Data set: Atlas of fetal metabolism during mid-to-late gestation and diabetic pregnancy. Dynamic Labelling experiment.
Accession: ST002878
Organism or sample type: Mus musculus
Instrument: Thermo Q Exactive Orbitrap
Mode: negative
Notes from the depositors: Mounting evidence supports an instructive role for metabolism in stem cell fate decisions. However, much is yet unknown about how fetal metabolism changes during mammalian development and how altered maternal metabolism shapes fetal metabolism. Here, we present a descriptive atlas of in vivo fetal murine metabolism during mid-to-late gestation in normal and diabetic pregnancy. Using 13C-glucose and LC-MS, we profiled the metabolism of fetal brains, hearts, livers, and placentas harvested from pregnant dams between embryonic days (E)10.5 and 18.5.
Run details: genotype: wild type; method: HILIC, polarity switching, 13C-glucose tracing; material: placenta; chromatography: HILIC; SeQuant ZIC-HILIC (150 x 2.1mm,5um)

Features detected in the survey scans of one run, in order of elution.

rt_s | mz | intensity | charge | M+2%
168 | 203.0485 | 2.0e4 | - | -
168 | 103.9976 | 1.9e4 | - | -
168 | 174.0217 | 1.9e4 | - | -
168 | 295.0817 | 1.5e4 | - | -
171 | 197.0218 | 1.6e5 | - | -
171 | 246.0564 | 1.6e5 | 1 | 38
171 | 151.0500 | 1.4e5 | - | -
171 | 176.0375 | 1.3e5 | 1 | -
171 | 196.0639 | 8.9e4 | - | -
171 | 222.0432 | 3.2e4 | - | -
171 | 417.1788 | 2.6e4 | - | -
171 | 226.0089 | 2.1e4 | - | -
171 | 212.0223 | 2.0e4 | - | -
171 | 199.0176 | 1.9e4 | - | -
171 | 221.0921 | 1.7e4 | - | -
171 | 279.1344 | 1.7e4 | - | -
171 | 169.0604 | 1.6e4 | - | -
171 | 136.8903 | 1.6e4 | - | -
171 | 330.9180 | 1.4e4 | - | -
171 | 139.0386 | 1.3e4 | - | -
174 | 231.1340 | 2.3e5 | 1 | -
174 | 276.9308 | 8.0e4 | - | -
174 | 202.0498 | 7.4e4 | - | -
174 | 144.0653 | 5.2e4 | - | -
174 | 265.1187 | 4.4e4 | - | -
174 | 166.0463 | 3.8e4 | - | -
174 | 126.0546 | 3.0e4 | - | -
174 | 166.0473 | 2.9e4 | - | -
174 | 263.0587 | 2.5e4 | - | -
174 | 227.0559 | 2.5e4 | - | -
174 | 147.0651 | 2.1e4 | - | -
174 | 227.1027 | 2.0e4 | - | -
174 | 301.1295 | 1.4e4 | - | -
174 | 108.0441 | 1.3e4 | - | -
174 | 360.8869 | 1.2e4 | - | -
174 | 181.0608 | 1.1e4 | - | -
174 | 296.1132 | 1.0e4 | - | -
174 | 223.1077 | 1.0e4 | - | -
177 | 208.9335 | 1.3e5 | - | -
177 | 224.0119 | 5.9e4 | - | -
177 | 210.9306 | 5.7e4 | - | -
177 | 251.1030 | 5.5e4 | - | -
177 | 113.0343 | 5.0e4 | - | -
177 | 188.0552 | 4.5e4 | - | -
177 | 228.0504 | 4.4e4 | - | -
177 | 286.9113 | 4.0e4 | - | -
177 | 203.0186 | 2.9e4 | - | -
177 | 232.1181 | 2.3e4 | - | -
177 | 174.0757 | 1.8e4 | - | -
177 | 288.9084 | 1.7e4 | - | -
177 | 229.0532 | 1.4e4 | - | -
177 | 471.0079 | 1.2e4 | - | -
177 | 145.0858 | 1.1e4 | - | -
177 | 196.0967 | 1.1e4 | - | -
177 | 284.0234 | 1.0e4 | - | -
181 | 138.0547 | 1.3e5 | - | -
181 | 232.9237 | 1.1e5 | - | -
181 | 137.0343 | 9.3e4 | - | -
181 | 177.0215 | 7.2e4 | - | -
181 | 191.0815 | 5.0e4 | - | -
181 | 169.0163 | 3.4e4 | - | -
181 | 277.1187 | 1.6e4 | - | -
181 | 238.8690 | 8.8e3 | - | -
184 | 83.0237 | 2.2e5 | - | -
184 | 469.0989 | 1.0e5 | 1 | -
184 | 164.9855 | 2.9e4 | - | -
184 | 468.1025 | 2.4e4 | - | -
184 | 219.0800 | 2.1e4 | - | -
184 | 233.9232 | 1.6e4 | - | -
184 | 229.1184 | 1.2e4 | - | -
184 | 234.9206 | 1.1e4 | - | -
184 | 206.9489 | 9.4e3 | - | -
187 | 187.1076 | 1.6e5 | 1 | -
187 | 133.9904 | 1.2e5 | - | -
187 | 263.0434 | 8.2e4 | - | -
187 | 203.0010 | 5.7e4 | - | -
187 | 173.9562 | 3.4e4 | - | -
187 | 283.0816 | 3.1e4 | - | -
187 | 210.0432 | 2.9e4 | - | -
187 | 265.0404 | 2.3e4 | - | -
187 | 228.9309 | 2.3e4 | - | -
187 | 284.0884 | 2.2e4 | - | -
187 | 133.0503 | 1.7e4 | - | -
187 | 128.0162 | 1.5e4 | - | -
187 | 152.0452 | 1.4e4 | - | -
187 | 273.8825 | 1.3e4 | - | -
187 | 158.1173 | 1.2e4 | - | -
187 | 278.9278 | 9.5e3 | - | -
190 | 227.0661 | 6.0e4 | 1 | -
190 | 278.1138 | 4.5e4 | - | -
190 | 267.1457 | 2.8e4 | - | -
190 | 140.9768 | 2.5e4 | - | -
190 | 243.1341 | 2.4e4 | - | -
190 | 281.0886 | 2.0e4 | - | -
190 | 297.9165 | 1.9e4 | - | -
190 | 201.0871 | 1.5e4 | - | -
190 | 249.0909 | 1.5e4 | - | -
190 | 167.0448 | 1.5e4 | - | -
190 | 414.0125 | 1.3e4 | - | -
190 | 255.0389 | 1.2e4 | - | -
190 | 192.1019 | 1.1e4 | - | -
190 | 447.9632 | 1.0e4 | - | -
193 | 220.9352 | 7.2e4 | - | -
193 | 258.1452 | 6.9e4 | - | -
193 | 272.8826 | 5.8e4 | - | -
193 | 252.0870 | 5.8e4 | - | -
193 | 136.9900 | 5.6e4 | - | -
193 | 149.0456 | 5.1e4 | - | -
193 | 255.0879 | 3.1e4 | - | -
193 | 226.0475 | 2.3e4 | - | -
193 | 275.9345 | 2.2e4 | - | -
193 | 219.9389 | 2.1e4 | - | -
193 | 158.0598 | 1.9e4 | - | -
193 | 415.1528 | 1.7e4 | - | -
193 | 379.9079 | 1.4e4 | - | -
193 | 156.9538 | 1.2e4 | - | -
193 | 406.9008 | 1.0e4 | - | -
197 | 261.0431 | 1.1e5 | - | -
197 | 158.0445 | 2.4e4 | - | -
197 | 238.0865 | 2.0e4 | - | -
197 | 179.0549 | 1.8e4 | - | -
197 | 292.8908 | 1.0e4 | - | -
197 | 241.1437 | 1.0e4 | - | -
200 | 224.0667 | 3.5e4 | - | -
200 | 223.0748 | 3.1e4 | - | -
200 | 310.1149 | 1.9e4 | - | -
200 | 255.0969 | 1.7e4 | - | -
200 | 192.9102 | 1.5e4 | - | -
200 | 196.9019 | 1.4e4 | - | -
203 | 298.9127 | 6.8e4 | 1 | -
203 | 325.1066 | 6.0e4 | - | -
203 | 179.0338 | 4.7e4 | - | -
203 | 154.9973 | 4.4e4 | - | -
203 | 151.0111 | 3.5e4 | - | -
203 | 222.0762 | 3.0e4 | - | -
203 | 292.1296 | 2.8e4 | - | -
203 | 410.0409 | 2.5e4 | - | -
203 | 186.0397 | 2.4e4 | - | -
203 | 204.0325 | 2.3e4 | - | -
203 | 114.0546 | 2.3e4 | - | -
203 | 279.9060 | 2.0e4 | - | -
203 | 180.0767 | 1.9e4 | - | -
203 | 242.9602 | 1.8e4 | - | -
203 | 251.0777 | 1.7e4 | - | -
203 | 305.2149 | 1.6e4 | - | -
203 | 411.0885 | 1.2e4 | - | -
203 | 319.8984 | 1.2e4 | - | -
203 | 338.8941 | 1.1e4 | - | -
206 | 160.0602 | 1.9e5 | 1 | 14
206 | 163.0703 | 8.8e4 | - | -
206 | 208.0275 | 7.8e4 | - | -
206 | 136.0060 | 5.7e4 | - | -
206 | 192.0324 | 5.6e4 | - | -
206 | 320.8946 | 4.3e4 | - | -
206 | 163.0170 | 4.0e4 | - | -
206 | 131.0700 | 3.9e4 | - | -
206 | 358.8793 | 3.9e4 | - | -
206 | 200.0013 | 3.7e4 | - | -
206 | 437.0728 | 3.1e4 | - | -
206 | 220.0275 | 2.7e4 | - | -
206 | 335.9012 | 2.3e4 | - | -
206 | 221.0920 | 1.7e4 | - | -
206 | 235.1327 | 1.5e4 | - | -
206 | 288.0708 | 1.4e4 | - | -
206 | 168.0804 | 1.4e4 | - | -
206 | 184.9368 | 1.2e4 | - | -
206 | 105.0002 | 1.2e4 | - | -
206 | 187.0840 | 1.1e4 | - | -
206 | 264.1598 | 1.0e4 | - | -
210 | 155.0449 | 1.8e5 | - | -
210 | 132.0111 | 1.3e5 | - | -
210 | 400.0529 | 8.4e4 | 1 | -
210 | 215.0663 | 8.1e4 | 1 | 16
210 | 90.0174 | 8.1e4 | - | -
210 | 280.9022 | 7.6e4 | - | -
210 | 171.0762 | 4.3e4 | - | -
210 | 195.0321 | 3.2e4 | - | -
210 | 143.0449 | 3.2e4 | - | -
210 | 111.0550 | 3.0e4 | - | -
210 | 321.0799 | 2.8e4 | - | -
210 | 257.0770 | 2.8e4 | - | -
210 | 392.0674 | 2.7e4 | - | -
210 | 362.9980 | 2.6e4 | - | -
210 | 440.8711 | 2.6e4 | - | -
210 | 211.0148 | 2.5e4 | - | -
210 | 215.1025 | 2.3e4 | - | -
210 | 399.0568 | 2.2e4 | - | -
210 | 218.0764 | 2.0e4 | - | -
210 | 116.0703 | 1.8e4 | - | -
210 | 266.1506 | 1.5e4 | - | -
210 | 380.8612 | 1.5e4 | - | -
210 | 237.0541 | 1.5e4 | - | -
210 | 402.8861 | 1.3e4 | - | -
210 | 314.1349 | 1.1e4 | - | -
210 | 200.0919 | 1.0e4 | - | -
210 | 324.9091 | 1.0e4 | - | -
210 | 216.9639 | 9.2e3 | - | -
213 | 322.0762 | 1.0e5 | - | -
213 | 146.0809 | 6.0e4 | - | -
213 | 309.1119 | 3.3e4 | - | -
